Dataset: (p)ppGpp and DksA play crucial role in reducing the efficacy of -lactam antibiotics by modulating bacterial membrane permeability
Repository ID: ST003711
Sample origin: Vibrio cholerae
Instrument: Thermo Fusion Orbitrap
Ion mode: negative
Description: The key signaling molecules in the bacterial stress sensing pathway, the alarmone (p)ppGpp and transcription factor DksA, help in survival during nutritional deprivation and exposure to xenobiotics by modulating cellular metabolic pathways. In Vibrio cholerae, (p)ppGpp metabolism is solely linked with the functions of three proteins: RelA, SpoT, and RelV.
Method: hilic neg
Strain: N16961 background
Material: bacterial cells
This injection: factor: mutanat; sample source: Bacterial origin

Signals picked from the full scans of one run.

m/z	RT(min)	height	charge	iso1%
468.8383	4.39	4.4e4	-	-
394.9056	4.39	3.7e4	-	-
466.8410	4.39	3.4e4	-	-
542.7710	4.39	3.0e4	-	-
390.0825	4.39	2.6e4	-	-
544.7683	4.39	1.8e4	-	-
540.7738	4.39	1.6e4	-	-
450.8671	4.39	1.3e4	-	-
600.7299	4.39	1.2e4	-	-
602.9824	4.39	1.2e4	-	-
244.0658	4.39	1.1e4	-	-
378.9317	4.39	1.0e4	-	-
676.6596	4.39	9.6e3	-	-
528.7943	4.39	9.1e3	-	-
546.7658	4.39	8.3e3	-	-
752.8452	4.39	6.6e3	-	-
213.1245	4.39	6.1e3	-	-
416.9530	4.39	6.1e3	-	-
402.9374	4.39	6.0e3	-	-
748.5948	4.39	5.7e3	-	-
604.9802	4.39	5.6e3	-	-
416.8476	4.39	5.6e3	-	-
303.0020	4.42	2.8e4	-	-
470.8356	4.42	2.1e4	-	-
329.0048	4.42	2.0e4	-	-
529.0498	4.42	1.9e4	-	-
345.9949	4.42	1.7e4	-	-
376.9345	4.42	1.7e4	-	-
396.9028	4.42	1.5e4	-	-
466.1333	4.42	1.5e4	-	-
491.0940	4.42	1.4e4	-	-
526.7969	4.42	1.4e4	-	-
618.7008	4.42	1.3e4	-	-
692.6336	4.42	1.2e4	-	-
614.7063	4.42	1.0e4	-	-
602.7269	4.42	1.0e4	-	-
690.6364	4.42	9.0e3	-	-
524.7999	4.42	8.9e3	-	-
152.9957	4.42	8.8e3	-	-
676.9153	4.42	8.8e3	-	-
327.0464	4.42	8.7e3	-	-
678.9122	4.42	8.1e3	-	-
304.9991	4.42	7.4e3	-	-
454.8617	4.42	6.2e3	-	-
764.5688	4.42	6.2e3	-	-
493.8603	4.42	5.7e3	-	-
768.5631	4.42	5.1e3	-	-
750.5922	4.42	5.0e3	-	-
495.8575	4.42	4.8e3	-	-
343.0204	4.45	2.3e4	-	-
452.8643	4.45	1.3e4	-	-
132.0301	4.45	8.6e3	-	-
598.7326	4.45	6.7e3	-	-
363.1200	4.45	6.5e3	-	-
173.0819	4.48	8.9e3	-	-
466.0122	4.48	7.5e3	-	-
338.0187	4.48	6.4e3	-	-
80.9166	4.48	5.3e3	-	-
349.1254	4.51	3.2e4	-	-
238.0044	4.51	2.4e4	-	-
262.0489	4.51	2.0e4	-	-
201.9679	4.51	1.8e4	-	-
302.0070	4.51	1.3e4	-	-
326.1098	4.51	9.4e3	-	-
203.9649	4.51	7.9e3	-	-
99.0450	4.51	5.8e3	-	-
354.1057	4.54	4.4e4	1	17
248.0332	4.54	1.9e4	-	-
217.1194	4.57	1.4e4	-	-
169.8771	4.57	6.6e3	-	-
435.2697	4.57	6.2e3	-	-
474.2217	4.57	5.2e3	-	-
102.0276	4.57	4.8e3	-	-
135.0297	4.60	2.2e4	-	-
602.0679	4.60	2.0e4	-	-
676.0005	4.60	1.5e4	-	-
677.9972	4.60	1.2e4	-	-
604.0648	4.60	8.6e3	-	-
356.1200	4.60	8.0e3	-	-
222.0304	4.60	8.0e3	-	-
751.9299	4.60	6.3e3	-	-
749.9326	4.60	6.3e3	-	-
136.8929	4.60	5.2e3	-	-
147.0450	4.63	3.1e4	-	-
528.1353	4.63	2.4e4	-	-
577.8149	4.63	1.4e4	-	-
563.8381	4.63	1.0e4	-	-
100.0402	4.63	8.0e3	-	-
566.0910	4.63	6.0e3	-	-
619.7836	4.63	5.1e3	-	-
539.1512	4.63	4.9e3	-	-
485.1195	4.63	4.9e3	-	-
579.8121	4.66	1.7e4	-	-
450.0074	4.66	1.6e4	-	-
441.9759	4.66	1.2e4	-	-
503.1748	4.66	1.1e4	-	-
385.1618	4.66	7.4e3	-	-
108.0214	4.66	6.9e3	-	-
227.0562	4.66	5.5e3	-	-
288.1566	4.69	3.2e4	-	-
216.0362	4.69	2.7e4	-	-
351.1775	4.69	9.9e3	-	-
478.0385	4.69	9.2e3	-	-
640.1126	4.69	8.9e3	-	-
212.0905	4.69	8.4e3	-	-
752.9946	4.69	7.7e3	-	-
447.1635	4.69	7.5e3	-	-
244.1304	4.69	7.4e3	-	-
729.6746	4.69	6.1e3	-	-
383.0361	4.69	6.1e3	-	-
266.0883	4.72	4.2e4	1	13
357.0205	4.72	2.0e4	-	-
283.0690	4.72	1.4e4	-	-
300.0090	4.72	1.2e4	-	-
487.9083	4.72	1.0e4	-	-
257.0566	4.72	9.8e3	-	-
900.8795	4.72	8.3e3	-	-
198.0748	4.72	6.9e3	-	-
230.0671	4.72	6.4e3	-	-
565.8353	4.72	5.9e3	-	-
604.1354	4.72	5.5e3	-	-
121.0390	4.72	5.4e3	-	-
282.1404	4.72	5.1e3	-	-
434.0334	4.72	4.8e3	-	-
228.0645	4.75	3.2e4	-	-
188.0460	4.75	1.1e4	-	-
451.1351	4.75	1.1e4	-	-
413.1793	4.75	8.8e3	-	-
258.1349	4.75	6.6e3	-	-
527.9268	4.75	6.0e3	-	-
505.8794	4.78	4.2e4	-	-
204.0199	4.78	3.2e4	-	-
214.0488	4.78	3.1e4	-	-
439.9785	4.78	2.9e4	-	-
149.0454	4.78	2.0e4	-	-
350.0720	4.78	2.0e4	-	-
143.0348	4.78	1.7e4	-	-
392.9972	4.78	1.3e4	-	-
206.0169	4.78	1.0e4	-	-
282.0260	4.78	1.0e4	-	-
679.0621	4.78	9.4e3	-	-
133.0153	4.78	8.2e3	-	-
147.0297	4.78	8.0e3	-	-
131.0842	4.78	7.5e3	-	-
655.7423	4.78	7.5e3	-	-
424.0046	4.78	6.7e3	-	-
515.9085	4.78	6.4e3	-	-
491.9027	4.78	6.2e3	-	-
285.0920	4.78	5.9e3	-	-
678.0675	4.78	5.6e3	-	-
697.0674	4.78	5.1e3	-	-
310.1510	4.78	4.8e3	-	-
381.0650	4.81	2.1e4	-	-
338.1094	4.81	1.6e4	-	-
715.0390	4.81	1.4e4	-	-
342.0402	4.81	1.1e4	-	-
242.0519	4.81	1.1e4	-	-
160.0614	4.81	9.7e3	-	-
488.0207	4.81	6.4e3	-	-
466.9298	4.81	6.4e3	-	-
701.1090	4.81	5.3e3	-	-
539.8591	4.84	1.6e4	-	-
106.0409	4.84	1.3e4	-	-
400.1111	4.84	7.5e3	-	-
513.9110	4.84	7.4e3	-	-
448.0490	4.84	6.2e3	-	-
523.9398	4.84	5.2e3	-	-
104.9537	4.84	4.8e3	-	-
429.9497	4.87	4.8e4	-	-
431.9469	4.87	3.7e4	-	-
603.1326	4.87	3.7e4	-	-
639.1091	4.87	3.2e4	-	-
677.0648	4.87	2.7e4	-	-
464.0230	4.87	2.1e4	-	-
453.9942	4.87	1.9e4	-	-
489.9056	4.87	1.4e4	-	-
625.1974	4.87	1.3e4	-	-
788.9717	4.87	1.1e4	-	-
415.9729	4.87	1.1e4	-	-
898.8815	4.87	1.1e4	-	-
382.0598	4.87	1.1e4	-	-
462.1480	4.87	9.9e3	-	-
433.9443	4.87	9.6e3	-	-
786.9740	4.87	9.2e3	-	-
537.9556	4.87	9.0e3	-	-
455.9915	4.87	8.8e3	-	-
750.9969	4.87	8.0e3	-	-
679.0803	4.87	6.0e3	-	-
733.0443	4.87	5.5e3	-	-
282.0399	4.87	5.3e3	-	-
417.3224	4.90	5.1e4	-	-
150.0420	4.90	4.7e4	-	-
503.8823	4.90	3.5e4	-	-
340.0432	4.90	3.3e4	-	-
364.0877	4.90	2.4e4	-	-
749.0184	4.90	2.0e4	1	23
713.0419	4.90	1.8e4	-	-
719.4874	4.90	1.8e4	1	55
413.9758	4.90	1.7e4	-	-
395.9882	4.90	1.7e4	-	-
